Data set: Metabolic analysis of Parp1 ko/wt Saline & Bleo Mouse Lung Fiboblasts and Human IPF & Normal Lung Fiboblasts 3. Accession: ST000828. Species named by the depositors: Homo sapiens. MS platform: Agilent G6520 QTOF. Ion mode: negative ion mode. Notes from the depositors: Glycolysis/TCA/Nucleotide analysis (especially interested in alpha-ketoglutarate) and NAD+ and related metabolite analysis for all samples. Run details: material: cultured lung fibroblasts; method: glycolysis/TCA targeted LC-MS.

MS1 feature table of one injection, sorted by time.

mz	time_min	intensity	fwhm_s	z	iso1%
265.039	17.71	6.2e2	9	-	-
420.998	17.73	1.1e3	13	-	-
1063.019	17.73	6.6e2	133	-	-
145.012	17.73	5.6e2	11	-	-
272.876	17.75	8.3e2	13	-	-
171.102	17.75	7.5e2	13	-	-
223.021	17.75	6.9e2	6	-	-
402.919	17.75	6.2e2	9	-	-
324.945	17.78	1.5e3	13	-	-
294.882	17.78	9.9e2	12	-	-
236.907	17.78	9.2e2	5	-	-
291.028	17.78	7.5e2	13	-	-
254.911	17.78	6.4e2	12	-	-
291.082	17.78	6.2e2	6	-	-
435.084	17.78	6.2e2	8	-	-
252.922	17.80	1.6e3	14	-	-
330.904	17.80	1.1e3	8	-	-
175.946	17.80	7.5e2	17	-	-
968.000	17.81	1.2e3	82	-	-
984.003	17.81	1.2e3	50	-	-
78.958	17.81	1.1e3	20	-	-
978.974	17.81	9.2e2	33	-	-
198.917	17.81	8.9e2	13	-	-
328.114	17.81	6.1e2	20	-	-
709.942	17.81	5.9e2	24	-	-
156.934	17.83	1.1e3	12	-	-
305.036	17.83	9.8e2	23	-	-
146.046	17.83	6.8e2	7	-	-
236.021	17.85	1.3e3	11	-	-
134.891	17.85	1.1e3	25	-	-
241.216	17.86	1.4e3	124	-	-
261.065	17.86	1.3e3	10	-	-
386.028	17.86	6.0e2	8	-	-
170.902	17.88	9.2e2	18	-	-
299.003	17.90	8.5e2	19	-	-
235.177	17.91	6.3e2	15	-	-
882.019	17.91	6.1e2	47	-	-
170.833	17.91	5.6e2	7	-	-
604.065	17.93	1.1e3	13	-	-
223.022	17.93	6.7e2	9	-	-
1177.235	17.93	6.5e2	18	-	-
288.908	17.95	1.4e3	13	-	-
261.058	17.95	1.2e3	29	-	-
233.923	17.95	9.4e2	45	-	-
171.104	17.95	7.5e2	7	-	-
223.017	17.95	6.8e2	17	-	-
142.020	17.95	5.8e2	6	-	-
588.072	17.96	1.2e3	14	-	-
176.985	17.96	9.4e2	8	-	-
192.957	17.96	7.0e2	17	-	-
170.900	17.98	6.4e2	7	-	-
364.886	18.01	6.0e2	20	-	-
156.990	18.03	8.3e2	41	-	-
235.180	18.03	6.3e2	7	-	-
130.088	18.03	5.8e2	27	-	-
181.009	18.03	5.8e2	7	-	-
227.201	18.04	8.0e2	30	-	-
693.970	18.04	5.8e2	11	-	-
136.862	18.06	1.1e3	15	-	-
284.267	18.06	1.0e3	53	-	-
728.991	18.06	6.6e2	47	-	-
248.043	18.06	6.2e2	17	-	-
339.029	18.06	5.9e2	10	-	-
171.136	18.08	1.0e3	27	-	-
581.957	18.08	9.7e2	58	-	-
940.001	18.08	8.4e2	28	-	-
170.905	18.09	6.2e2	10	-	-
270.932	18.11	6.4e2	10	-	-
116.969	18.13	1.4e3	133	-	-
171.100	18.13	8.7e2	16	-	-
208.070	18.13	5.7e2	8	-	-
135.894	18.14	1.4e3	17	-	-
176.983	18.14	9.8e2	65	-	-
272.880	18.16	1.5e3	20	-	-
176.894	18.16	1.1e3	13	-	-
173.956	18.18	1.3e3	49	-	-
983.999	18.18	1.1e3	17	-	-
132.935	18.18	8.0e2	28	-	-
180.838	18.18	7.6e2	26	-	-
255.821	18.18	6.2e2	23	-	-
137.892	18.18	5.7e2	18	-	-
614.149	18.18	5.7e2	6	-	-
194.044	18.18	5.6e2	11	-	-
305.062	18.19	1.5e3	16	-	-
196.905	18.19	8.0e2	20	-	-
195.905	18.21	1.3e3	17	-	-
192.906	18.21	6.5e2	45	-	-
633.124	18.23	1.6e3	14	1	29
136.931	18.23	1.1e3	19	-	-
1005.970	18.24	8.4e2	71	-	-
299.004	18.24	6.1e2	5	-	-
1010.020	18.24	5.9e2	65	-	-
116.928	18.26	1.5e3	14	-	-
649.098	18.26	1.5e3	18	-	-
785.975	18.26	9.0e2	6	-	-
1007.986	18.26	5.9e2	20	-	-
909.053	18.28	6.2e2	64	-	-
229.012	18.29	1.4e3	8	-	-
176.842	18.29	8.9e2	54	-	-
1080.013	18.29	7.0e2	47	-	-
223.019	18.29	6.8e2	33	-	-
601.319	18.31	7.5e2	16	-	-
336.896	18.31	6.0e2	20	-	-
168.835	18.33	6.5e2	31	-	-
1008.004	18.34	6.0e2	18	-	-
939.995	18.34	5.6e2	14	-	-
234.921	18.36	8.3e2	19	-	-
178.843	18.38	1.2e3	29	-	-
170.832	18.38	1.0e3	63	-	-
274.050	18.38	7.1e2	31	-	-
325.021	18.39	9.2e2	13	-	-
400.005	18.39	8.1e2	8	-	-
174.986	18.41	7.9e2	6	-	-
246.890	18.41	6.8e2	20	-	-
178.840	18.43	1.2e3	46	-	-
168.833	18.43	8.1e2	11	-	-
581.955	18.43	7.2e2	59	-	-
339.028	18.43	6.9e2	17	-	-
470.258	18.43	6.6e2	17	-	-
363.050	18.44	1.3e3	10	-	-
346.123	18.44	1.1e3	12	-	-
235.177	18.44	6.9e2	8	-	-
199.169	18.44	6.5e2	21	-	-
209.933	18.44	6.3e2	15	-	-
420.006	18.44	6.1e2	8	-	-
495.112	18.46	7.1e2	17	-	-
479.140	18.48	6.9e2	8	-	-
958.236	18.48	6.3e2	9	-	-
171.102	18.51	7.4e2	20	-	-
130.086	18.51	7.1e2	91	-	-
312.906	18.51	6.7e2	62	-	-
133.012	18.53	6.9e2	19	-	-
171.137	18.54	7.6e2	19	-	-
121.030	18.54	7.3e2	19	-	-
180.836	18.54	6.5e2	5	-	-
940.001	18.56	6.7e2	15	-	-
152.936	18.58	7.1e2	55	-	-
132.937	18.59	8.8e2	8	-	-
336.900	18.59	6.7e2	14	-	-
259.020	18.61	7.3e2	19	-	-
255.822	18.62	6.7e2	34	-	-
339.028	18.62	6.6e2	5	-	-
223.023	18.62	5.8e2	21	-	-
233.922	18.64	9.6e2	21	-	-
176.044	18.64	8.8e2	42	-	-
227.201	18.64	7.2e2	15	-	-
92.927	18.64	6.9e2	50	-	-
959.982	18.66	1.3e3	28	-	-
330.915	18.66	7.9e2	59	-	-
344.072	18.66	7.2e2	6	-	-
195.032	18.66	6.7e2	10	-	-
1063.012	18.66	6.0e2	8	-	-
263.055	18.66	5.6e2	8	-	-
281.248	18.67	8.7e2	43	-	-
230.023	18.69	6.1e2	8	-	-
168.837	18.71	8.3e2	20	-	-
235.180	18.71	7.5e2	52	-	-
344.069	18.72	8.9e2	14	-	-
209.933	18.72	6.5e2	25	-	-
257.817	18.72	6.0e2	14	-	-
384.997	18.74	1.2e3	9	-	-
344.076	18.74	8.5e2	16	-	-
369.020	18.74	7.5e2	9	-	-
420.973	18.74	5.9e2	5	-	-
984.005	18.76	1.2e3	76	-	-
470.253	18.76	5.9e2	30	-	-
284.266	18.77	1.1e3	36	-	-
234.919	18.77	7.9e2	20	-	-
129.091	18.77	6.7e2	149	-	-
172.830	18.79	1.2e3	16	-	-
192.957	18.79	9.4e2	49	-	-
287.910	18.79	7.2e2	13	-	-
274.050	18.79	7.1e2	30	-	-
263.051	18.79	6.0e2	13	-	-
288.908	18.81	1.5e3	50	-	-
208.071	18.81	5.9e2	47	-	-
156.989	18.82	1.0e3	30	-	-
299.077	18.82	5.7e2	16	-	-
457.151	18.84	7.7e2	9	-	-
1063.029	18.84	5.9e2	9	-	-
177.037	18.86	6.2e2	12	-	-
192.955	18.87	9.2e2	39	-	-
152.940	18.87	6.6e2	11	-	-
133.007	18.87	5.6e2	20	-	-
143.106	18.89	8.5e2	47	-	-
189.040	18.91	1.0e3	18	-	-
180.837	18.91	7.7e2	25	-	-
250.976	18.91	5.6e2	13	-	-
178.841	18.92	1.2e3	23	-	-
325.017	18.92	8.7e2	49	-	-
1005.969	18.92	7.7e2	79	-	-
336.894	18.92	7.1e2	22	-	-
1080.007	18.92	6.7e2	76	-	-
203.051	18.92	6.5e2	12	-	-
292.889	18.92	6.4e2	18	-	-
234.923	18.92	6.1e2	12	-	-
168.911	18.94	7.9e2	12	-	-
305.029	18.94	7.4e2	8	-	-
152.937	18.94	7.2e2	30	-	-
487.284	18.96	1.1e3	109	-	-
